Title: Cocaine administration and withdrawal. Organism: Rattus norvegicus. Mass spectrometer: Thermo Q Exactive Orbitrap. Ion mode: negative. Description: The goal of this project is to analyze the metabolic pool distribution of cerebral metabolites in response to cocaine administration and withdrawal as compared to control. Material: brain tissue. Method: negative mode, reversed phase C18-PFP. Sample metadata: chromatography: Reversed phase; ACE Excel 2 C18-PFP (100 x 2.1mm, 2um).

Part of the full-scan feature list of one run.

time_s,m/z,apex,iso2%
356,397.7,2.0e4,-
356,434.2,1.9e4,-
356,499.9,1.8e4,-
356,542.1,1.2e4,-
356,921.5,1.1e4,-
356,541.1,8.8e3,-
356,729.5,6.5e3,-
356,656.3,6.3e3,-
356,764.5,2.8e4,-
356,895.8,1.9e4,-
356,894.7,1.8e4,-
356,846.7,1.7e4,-
356,822.2,1.5e4,-
356,608.7,1.4e4,-
356,115.0,1.4e4,-
356,842.4,1.3e4,-
356,870.1,1.1e4,-
356,607.9,1.1e4,-
356,541.7,1.1e4,-
356,797.2,1.0e4,-
356,929.3,1.0e4,-
356,506.2,9.8e3,-
356,211.2,9.1e3,-
356,867.9,8.9e3,-
356,776.8,8.9e3,-
356,800.2,8.8e3,-
356,721.6,8.7e3,-
356,944.8,8.6e3,-
357,795.2,2.6e4,-
357,891.2,2.3e4,-
357,845.4,2.2e4,-
357,855.9,2.0e4,-
357,893.3,1.7e4,-
357,937.9,1.5e4,-
357,635.4,1.2e4,-
357,449.5,1.0e4,-
357,672.6,7.9e3,-
357,507.8,6.9e3,-
357,669.6,6.2e3,-
357,872.6,3.1e4,-
357,847.6,2.1e4,-
357,830.3,2.0e4,-
357,826.9,2.0e4,-
357,979.1,1.8e4,-
357,880.0,1.8e4,-
357,719.6,1.7e4,-
357,995.7,1.4e4,-
357,757.0,1.4e4,-
357,866.1,1.4e4,-
357,638.9,1.1e4,-
357,977.2,1.0e4,-
357,732.5,9.5e3,-
357,670.8,8.5e3,-
357,693.7,8.3e3,-
357,697.2,7.5e3,-
357,513.4,6.9e3,-
357,629.5,4.4e4,-
357,675.7,4.3e4,-
357,405.4,3.9e4,-
357,300.2,3.5e4,-
357,744.5,3.2e4,-
357,964.3,3.0e4,-
357,931.2,2.8e4,-
357,939.7,2.4e4,-
357,681.4,2.3e4,-
357,904.5,2.2e4,-
357,373.3,2.0e4,-
357,726.6,1.8e4,-
357,297.3,1.8e4,-
357,656.6,1.8e4,-
357,825.5,1.7e4,-
357,777.3,1.6e4,-
357,437.6,1.3e4,-
357,448.5,1.3e4,-
357,225.2,1.2e4,-
357,113.0,1.2e4,-
357,451.5,1.1e4,-
357,259.4,1.0e4,-
357,587.5,8.2e3,-
357,671.7,8.0e3,-
357,973.7,7.1e3,-
357,465.6,7.0e3,-
357,163.1,6.8e3,-
357,496.5,6.3e3,-
358,742.4,4.7e4,-
358,717.6,4.5e4,-
358,872.3,4.1e4,-
358,273.3,3.5e4,-
358,404.6,3.1e4,-
358,760.6,3.1e4,-
358,754.5,2.7e4,-
358,761.6,2.7e4,-
358,406.4,2.4e4,-
358,944.2,2.3e4,-
358,955.3,2.1e4,-
358,335.3,2.0e4,-
358,199.2,2.0e4,-
358,389.2,1.8e4,-
358,523.4,1.6e4,-
358,781.5,1.5e4,-
358,812.9,1.3e4,-
358,323.2,1.2e4,-
358,627.5,1.1e4,-
358,193.2,1.1e4,-
358,522.0,1.1e4,-
358,723.4,1.0e4,-
358,912.6,9.9e3,-
358,189.1,9.6e3,-
358,677.7,9.2e3,-
358,249.3,8.9e3,-
358,425.3,7.9e3,-
358,755.0,3.9e4,-
358,762.6,2.7e4,-
358,860.5,2.6e4,-
358,930.4,2.5e4,-
358,976.5,2.4e4,-
358,650.7,2.0e4,-
358,374.5,1.9e4,-
358,862.6,1.7e4,-
358,739.5,1.6e4,-
358,617.6,1.3e4,-
358,687.2,1.2e4,-
358,203.1,1.0e4,-
358,295.3,9.9e3,-
358,257.3,9.7e3,-
358,869.6,9.4e3,-
358,161.0,8.8e3,-
358,975.1,7.9e3,-
358,413.2,7.7e3,-
358,689.7,7.4e3,-
358,221.1,7.2e3,-
358,981.3,7.1e3,-
358,591.4,5.9e3,-
359,763.5,4.1e4,-
359,833.6,3.7e4,-
359,850.6,3.4e4,-
359,976.2,3.2e4,-
359,708.6,1.7e4,-
359,690.8,1.6e4,-
359,634.0,1.4e4,-
359,893.9,1.4e4,-
359,682.6,1.4e4,-
359,692.8,1.2e4,-
359,932.2,1.1e4,-
359,673.5,1.0e4,-
359,722.5,8.5e3,-
359,753.0,7.7e3,-
359,733.5,7.1e3,-
359,694.5,2.3e4,-
359,334.4,2.2e4,-
359,892.1,1.9e4,-
359,902.0,1.8e4,-
359,434.6,1.8e4,-
359,796.3,1.7e4,-
359,821.7,1.3e4,-
359,844.4,1.3e4,-
359,437.3,1.1e4,-
359,823.4,1.0e4,-
359,562.6,9.9e3,-
359,231.2,9.5e3,-
359,959.7,8.4e3,-
359,652.3,7.3e3,-
359,780.4,7.0e3,-
359,802.5,4.4e4,-
359,566.4,3.9e4,-
359,657.6,3.7e4,-
359,861.6,3.5e4,-
359,642.5,2.8e4,-
359,556.2,2.7e4,-
359,452.4,2.4e4,-
359,898.6,2.3e4,-
359,634.8,2.0e4,-
359,684.9,1.6e4,-
359,896.2,1.6e4,-
359,970.3,1.5e4,-
359,653.4,1.5e4,-
359,782.3,1.5e4,-
359,461.3,1.4e4,-
359,918.7,1.3e4,-
359,836.4,1.2e4,-
359,261.3,1.1e4,-
359,967.2,1.0e4,-
359,957.2,9.9e3,-
359,824.7,9.7e3,-
359,709.3,9.1e3,-
359,972.2,8.7e3,-
359,472.5,6.9e3,-
360,979.5,2.3e4,-
360,978.6,2.3e4,-
360,701.7,1.7e4,-
360,129.0,1.6e4,-
360,370.8,1.5e4,-
360,688.8,1.5e4,-
360,852.4,1.4e4,-
360,772.5,1.0e4,-
360,934.7,9.8e3,-
360,520.5,9.5e3,-
360,839.8,9.2e3,-
360,560.6,2.3e4,-
360,371.1,2.2e4,-
360,687.6,1.9e4,-
360,679.2,1.9e4,-
360,558.2,1.5e4,-
360,364.4,1.5e4,-
360,679.8,1.4e4,-
360,853.5,1.4e4,-
360,865.0,1.3e4,-
360,883.5,1.3e4,-
360,475.4,1.2e4,-
360,699.8,1.2e4,-
360,386.2,1.1e4,-
360,644.8,1.0e4,-
360,787.6,9.8e3,-
360,729.3,8.7e3,-
360,924.7,8.1e3,-
360,578.2,7.7e3,-
360,989.8,7.6e3,-
361,518.6,2.0e4,-
361,878.6,2.0e4,-
361,664.7,1.8e4,-
361,706.7,1.7e4,-
361,655.5,1.3e4,-
361,682.9,1.1e4,-
361,609.1,1.0e4,-
361,947.9,9.6e3,-
361,698.9,8.4e3,-
361,610.1,7.7e3,-
361,563.4,7.5e3,-
361,618.7,7.1e3,-
361,498.6,6.9e3,-
361,347.4,2.9e4,-
361,363.4,2.2e4,-
361,856.0,1.9e4,-
361,887.3,8.2e3,-
361,590.7,7.6e3,-
361,535.4,6.7e3,-
361,922.9,6.0e3,-
362,849.6,4.2e4,-
362,173.0,1.4e4,-
362,643.8,1.3e4,-
362,672.2,9.2e3,-
362,960.3,8.6e3,-
362,705.5,8.4e3,-
362,781.9,2.2e4,-
362,764.5,1.6e4,-
362,895.0,1.4e4,-
362,637.8,1.0e4,-
362,941.6,9.8e3,-
362,508.5,8.6e3,-
362,250.3,8.2e3,-
362,183.1,6.9e3,-
362,995.0,6.5e3,-
362,811.9,3.0e4,-
362,834.6,2.1e4,-
362,906.2,1.9e4,-
362,944.2,1.6e4,-
362,801.2,1.5e4,-
362,884.5,1.3e4,-
362,607.1,1.1e4,-
362,858.3,9.3e3,-
362,862.8,9.1e3,-
362,749.6,9.1e3,-
362,635.6,8.5e3,-
362,900.1,8.4e3,-
362,907.6,7.4e3,-
362,951.1,6.8e3,-
363,898.0,2.7e4,-
363,776.5,2.4e4,-
363,284.4,1.9e4,-
363,894.4,1.8e4,-
363,921.8,7.8e3,-
363,941.2,7.3e3,-
363,695.5,7.2e3,-
363,741.4,7.1e3,-
363,625.3,7.1e3,-
363,683.6,6.5e3,-
363,905.5,2.3e4,-
363,953.7,1.7e4,-
363,917.0,1.4e4,-
363,952.2,1.3e4,-
363,493.5,1.2e4,-
363,589.6,1.1e4,-
363,431.3,1.1e4,-
363,787.3,1.0e4,-
363,712.5,9.5e3,-
363,993.6,8.7e3,-
363,627.7,6.4e3,-
364,813.3,2.4e4,-
364,506.3,1.2e4,-
364,939.5,1.1e4,-
364,711.6,1.1e4,-
364,827.0,9.1e3,-
364,933.4,8.6e3,-
364,298.3,7.6e3,-
364,703.6,6.5e3,-
364,402.3,2.5e4,-
364,903.4,2.5e4,-
364,765.5,1.8e4,-
364,782.3,1.5e4,-
364,915.3,1.4e4,-
364,710.6,1.4e4,-
364,361.3,9.4e3,-
364,732.8,9.4e3,-
364,982.4,8.1e3,-
364,651.7,8.1e3,-
364,401.0,8.1e3,-
364,822.4,7.9e3,-
364,654.6,7.1e3,-
365,914.0,2.0e4,-
365,964.3,1.8e4,-
365,341.1,1.7e4,-
365,889.3,1.7e4,-
365,684.7,1.6e4,-
365,954.5,1.2e4,-
365,929.3,1.2e4,-
365,784.3,8.2e3,-
365,383.5,7.8e3,-
365,181.1,7.6e3,-
365,507.5,7.2e3,-
365,766.5,2.9e4,-
365,393.2,2.3e4,-
365,810.4,2.1e4,-
365,384.8,2.1e4,-
365,893.3,1.6e4,-
365,938.5,1.5e4,-
365,907.4,1.3e4,-
365,886.7,1.3e4,-
365,952.9,1.2e4,-
365,958.0,1.1e4,-
365,638.6,1.0e4,-
365,949.7,1.0e4,-
365,698.6,1.0e4,-
365,845.1,1.0e4,-
365,990.4,9.9e3,-
365,682.5,9.8e3,-
365,768.5,9.6e3,-
365,637.4,8.0e3,-
365,904.3,2.1e4,-
365,932.4,1.4e4,-
365,637.0,1.2e4,-
365,919.9,1.0e4,-
365,538.6,8.7e3,-
365,829.3,8.5e3,-
365,533.5,8.1e3,-
365,461.5,6.6e3,-
365,271.3,6.5e3,-
365,681.0,6.1e3,-
366,658.6,2.4e4,-
366,916.2,2.0e4,-
366,184.1,1.7e4,-
366,340.6,1.7e4,-
366,820.0,1.4e4,-
366,752.5,1.3e4,-
366,900.1,9.9e3,-
366,519.5,8.7e3,-
366,667.4,8.6e3,-
366,846.7,8.4e3,-
366,563.7,7.9e3,-
366,960.9,7.8e3,-
366,769.6,7.8e3,-
366,669.7,7.3e3,-
366,797.2,6.9e3,-
366,911.9,6.1e3,-
366,123.0,6.1e3,-
366,865.6,1.7e4,-
366,775.5,1.3e4,-
366,685.5,1.2e4,-
366,975.0,9.5e3,-
366,398.3,8.2e3,-
366,997.3,7.8e3,-
366,784.8,7.8e3,-
366,908.6,7.6e3,-
366,700.6,7.5e3,-
366,407.3,6.9e3,-
366,580.8,5.9e3,-
367,537.6,3.1e4,-
367,885.6,2.9e4,-
367,777.5,1.3e4,-
367,633.8,1.3e4,-
367,443.4,1.3e4,-
367,945.1,1.3e4,-
367,799.7,1.2e4,-
367,362.6,1.0e4,-
367,827.5,1.0e4,-
367,913.5,1.0e4,-
367,579.6,9.3e3,-
367,566.7,8.5e3,-
367,668.4,8.1e3,-
367,912.3,8.1e3,-
367,910.0,6.3e3,-
367,716.6,3.5e4,-
367,978.3,2.7e4,-
367,872.7,2.7e4,-
367,979.7,2.1e4,-
367,809.1,2.1e4,-
367,989.6,1.7e4,-
367,728.9,1.7e4,-
367,816.2,1.6e4,-
367,800.2,1.5e4,-
367,838.2,1.4e4,-
